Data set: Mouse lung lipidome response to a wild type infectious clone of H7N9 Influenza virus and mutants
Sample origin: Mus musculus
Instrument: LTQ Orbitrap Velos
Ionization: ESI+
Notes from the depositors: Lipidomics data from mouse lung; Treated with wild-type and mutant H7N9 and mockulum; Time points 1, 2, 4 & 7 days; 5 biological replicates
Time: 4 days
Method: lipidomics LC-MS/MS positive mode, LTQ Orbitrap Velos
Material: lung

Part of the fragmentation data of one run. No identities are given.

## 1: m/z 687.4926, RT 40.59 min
154.915/30;
210.945/23;
239.164/15;
295.250/9;
375.183/87;
393.210/100;
431.235/14;
432.148/8;
449.252/35;
551.531/72

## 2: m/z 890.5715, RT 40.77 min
286.949/21;
585.665/100;
599.672/35;
651.592/11;
705.601/94;
754.729/12;
803.702/43;
854.664/14;
862.829/11;
872.627/66

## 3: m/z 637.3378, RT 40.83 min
99.026/11;
281.129/16;
311.139/30;
337.191/17;
367.201/45;
375.110/16;
385.212/12;
431.172/100;
449.128/52;
581.234/10

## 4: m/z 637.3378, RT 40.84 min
311.146/5;
337.220/5;
353.158/7;
367.212/13;
375.116/46;
417.193/4;
431.193/100;
432.129/7;
449.110/17;
581.278/27

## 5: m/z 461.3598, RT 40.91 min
83.103/15;
85.096/39;
99.095/53;
141.078/100;
148.979/14;
155.091/54;
289.110/97;
303.107/82;
307.195/84;
321.206/93

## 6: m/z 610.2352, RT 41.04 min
104.107/8;
149.044/17;
184.072/13;
221.083/30;
239.094/13;
281.050/17;
285.008/31;
299.060/20;
355.068/100;
400.983/12

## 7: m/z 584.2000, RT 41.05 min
237.078/100;
238.078/34;
239.075/58;
311.097/6;
313.094/6

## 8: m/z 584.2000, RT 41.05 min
237.060/15;
238.024/6;
239.047/12;
373.110/4;
535.148/100

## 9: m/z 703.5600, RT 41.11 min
183.990/100;
185.001/30;
186.014/13;
685.598/19

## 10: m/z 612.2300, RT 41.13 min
269.167/12;
355.023/73;
356.025/28;
357.026/100;
535.135/45;
549.510/16;
555.364/12;
556.399/13;
579.112/14;
594.574/20

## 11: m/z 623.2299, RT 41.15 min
313.279/70;
367.337/33;
370.981/23;
372.142/32;
563.498/22;
567.385/100;
577.578/39;
578.556/30;
604.598/60;
605.576/63

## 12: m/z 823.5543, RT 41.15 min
104.106/16;
146.981/4;
184.072/52;
185.076/5;
206.055/5;
222.012/6;
305.979/100;
341.303/4;
538.452/3;
646.452/9

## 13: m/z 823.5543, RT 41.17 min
184.011/23;
305.972/82;
341.337/11;
628.590/28;
638.568/47;
763.692/14;
764.677/21;
787.570/23;
805.569/100;
806.565/21

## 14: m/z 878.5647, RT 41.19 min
183.972/100;
550.390/6;
568.401/3;
693.508/11;
791.542/18;
793.574/13;
820.557/3;
860.678/7;
861.712/4

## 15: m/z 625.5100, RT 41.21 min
203.146/7;
239.206/6;
269.182/7;
295.196/10;
313.265/34;
339.288/100;
341.298/41;
369.298/11;
430.117/10;
607.469/17

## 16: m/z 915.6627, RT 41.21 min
206.830/4;
219.082/4;
286.989/100;
374.997/4;
386.781/5;
421.960/5;
464.741/5;
469.327/17;
472.309/4;
739.197/4

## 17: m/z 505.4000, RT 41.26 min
281.094/9;
417.248/13;
445.235/10;
459.306/15;
460.386/100;
469.681/11;
486.395/11;
487.503/42;
488.410/15;
505.402/27

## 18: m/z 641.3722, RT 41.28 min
194.984/100;
354.323/8;
456.415/10;
483.149/8;
517.529/66;
578.587/11;
581.377/8;
605.601/7;
623.406/54;
624.354/19

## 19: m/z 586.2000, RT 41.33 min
237.078/74;
238.078/42;
239.074/100;
240.076/22;
241.071/18;
313.094/8;
314.096/3;
315.093/4

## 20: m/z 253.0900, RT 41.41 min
59.032/20;
168.955/5;
177.219/7;
179.140/6;
193.083/10;
194.951/56;
207.213/11;
210.998/63;
217.196/17;
235.201/100

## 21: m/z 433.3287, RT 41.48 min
127.038/65;
141.085/62;
148.954/22;
275.117/100;
289.099/90;
293.144/26;
307.206/23;
320.976/37;
323.015/32;
415.359/23

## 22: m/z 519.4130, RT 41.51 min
281.075/23;
393.314/24;
415.161/29;
429.228/16;
461.367/15;
474.423/26;
500.520/96;
501.514/100;
502.396/17;
503.090/12

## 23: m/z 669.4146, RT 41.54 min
432.165/20;
484.470/39;
504.210/16;
564.187/20;
571.571/39;
606.605/21;
611.431/29;
613.334/100;
624.380/48;
651.376/51

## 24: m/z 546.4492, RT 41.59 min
361.367/8;
447.342/100;
483.403/15;
486.499/7;
501.289/7;
528.375/25;
529.518/43

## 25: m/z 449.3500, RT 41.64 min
85.100/18;
99.084/21;
141.097/63;
142.095/45;
289.102/40;
290.152/91;
291.107/100;
308.191/21;
309.158/34;
431.320/31

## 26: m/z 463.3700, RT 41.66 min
141.066/38;
142.082/27;
156.122/23;
289.143/21;
290.199/44;
291.180/33;
304.191/30;
305.156/33;
308.155/19;
446.211/100

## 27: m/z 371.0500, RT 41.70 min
128.982/10;
146.987/9;
195.016/23;
241.082/13;
259.139/37;
294.981/10;
310.965/10;
329.016/100;
353.109/22;
355.081/87

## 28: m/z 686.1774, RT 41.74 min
149.044/28;
184.072/35;
221.084/25;
225.042/26;
285.008/42;
299.060/27;
341.015/29;
355.068/100;
359.027/47;
361.024/36

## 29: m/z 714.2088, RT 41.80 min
154.951/32;
210.939/32;
265.206/47;
303.256/28;
371.044/23;
375.233/60;
393.246/54;
449.294/25;
577.571/100;
578.586/42

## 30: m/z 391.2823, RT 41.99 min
71.101/13;
113.062/33;
148.934/97;
167.027/22;
260.993/27;
265.083/4;
279.076/100;
373.377/9

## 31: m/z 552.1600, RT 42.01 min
237.060/100;
237.805/4;
239.187/4;
503.099/25;
507.507/4;
534.519/9;
535.175/20

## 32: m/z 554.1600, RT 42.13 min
95.085/4;
100.112/6;
184.073/5;
237.078/100;
238.078/27;
239.075/57;
255.232/6

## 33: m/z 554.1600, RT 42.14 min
237.083/100;
238.067/37;
239.058/70;
491.503/4;
505.092/49;
508.555/3;
509.518/5;
535.508/6;
536.923/54

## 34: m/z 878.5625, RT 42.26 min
184.009/100;
550.498/6;
568.442/5;
634.644/7;
693.556/8;
791.604/13;
860.771/5;
861.578/3

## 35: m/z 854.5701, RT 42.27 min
120.965/17;
124.036/5;
184.072/100;
207.997/11;
222.012/71;
487.221/7;
655.501/7;
669.471/3;
753.485/4;
767.453/17

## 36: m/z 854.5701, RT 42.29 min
184.033/17;
221.896/35;
588.278/13;
610.603/13;
655.557/25;
669.537/100;
753.521/69;
767.589/66;
795.678/13;
836.627/43

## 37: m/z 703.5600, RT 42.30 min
184.023/100;
185.032/26;
185.998/8;
685.639/16

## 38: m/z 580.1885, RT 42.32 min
240.022/21;
265.260/22;
266.229/29;
323.246/100;
324.185/29;
476.386/19;
482.421/21;
517.529/33;
535.357/51;
562.499/81

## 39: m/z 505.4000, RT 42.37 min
281.088/59;
282.087/38;
283.031/54;
417.178/41;
447.429/12;
459.376/18;
460.310/75;
487.392/100;
488.384/24;
489.153/18

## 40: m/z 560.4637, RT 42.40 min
361.230/7;
461.408/100;
479.329/5;
497.332/6;
500.266/14;
502.397/9;
515.472/11;
542.403/22;
543.493/20;
560.463/23

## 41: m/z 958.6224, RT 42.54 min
287.014/12;
651.849/13;
652.652/9;
653.631/100;
654.514/7;
698.797/6;
842.609/7;
900.586/12;
913.592/11;
940.580/20

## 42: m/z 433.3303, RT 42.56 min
85.057/28;
127.072/53;
141.072/61;
149.014/20;
275.073/93;
289.071/100;
293.114/32;
307.144/22;
320.908/52;
322.857/31

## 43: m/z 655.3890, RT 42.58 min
194.981/100;
341.365/37;
371.330/30;
591.800/35;
592.626/45;
599.240/40;
610.515/22;
636.984/23;
637.604/78;
638.364/86

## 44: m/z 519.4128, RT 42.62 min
280.994/27;
393.292/15;
415.233/12;
459.341/13;
461.402/16;
474.430/46;
500.576/88;
501.458/100;
502.415/14;
503.174/13

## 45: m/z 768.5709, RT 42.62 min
95.085/5;
109.101/4;
184.072/4;
198.973/17;
239.236/9;
313.272/15;
551.501/100

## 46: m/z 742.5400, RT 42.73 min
183.987/76;
563.430/11;
601.536/100;
618.481/9;
649.550/15;
683.424/57;
696.899/18;
697.557/68;
724.640/39;
742.542/19

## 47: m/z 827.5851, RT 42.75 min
324.280/26;
361.248/14;
441.255/4;
496.291/6;
542.312/35;
583.545/100;
767.524/10;
768.536/12;
782.501/30;
809.548/12

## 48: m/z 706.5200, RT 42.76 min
124.999/3;
184.072/100;
185.076/23;
186.077/10

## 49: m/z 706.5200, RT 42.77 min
184.042/100;
184.964/28;
185.980/12

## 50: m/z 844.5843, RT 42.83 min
551.571/54;
605.670/11;
620.313/11;
626.486/14;
627.662/67;
659.698/100;
763.629/17;
781.498/11;
784.656/26;
826.606/42

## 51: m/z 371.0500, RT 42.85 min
128.991/6;
194.988/27;
241.122/8;
259.137/23;
294.959/14;
310.943/11;
328.979/100;
329.714/5;
353.079/23;
355.041/53

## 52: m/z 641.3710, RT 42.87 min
195.000/100;
456.501/10;
517.481/11;
543.546/10;
578.564/20;
582.478/7;
583.695/12;
595.935/9;
623.383/56;
624.491/19

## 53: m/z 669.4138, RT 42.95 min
432.123/52;
484.464/36;
545.580/27;
564.273/37;
611.499/100;
613.287/50;
623.896/24;
624.576/52;
651.553/52;
652.579/35

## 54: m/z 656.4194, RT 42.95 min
444.177/5;
499.237/35;
500.240/100;
555.299/13;
556.302/72;
612.364/18

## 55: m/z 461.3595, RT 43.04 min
85.102/21;
99.070/28;
113.128/7;
141.091/61;
149.017/8;
155.099/54;
289.108/100;
303.111/91;
307.209/31;
321.214/25

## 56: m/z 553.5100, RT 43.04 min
123.042/12;
124.098/7;
137.032/12;
151.109/7;
152.154/5;
221.169/9;
222.175/9;
239.184/99;
240.168/100;
241.155/18

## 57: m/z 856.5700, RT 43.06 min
184.032/100;
185.025/25;
186.071/8;
671.568/66;
769.629/8;
838.599/6

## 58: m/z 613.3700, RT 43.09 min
388.116/4;
389.118/4;
443.175/5;
444.178/27;
445.181/33;
499.238/6;
500.241/49;
501.244/100;
557.306/4

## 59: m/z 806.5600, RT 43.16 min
183.979/100;
184.972/20;
185.995/5;
194.982/11;
621.682/3;
788.591/5

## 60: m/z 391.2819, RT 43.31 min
113.071/29;
148.954/88;
166.948/21;
261.027/21;
279.087/100;
373.347/9
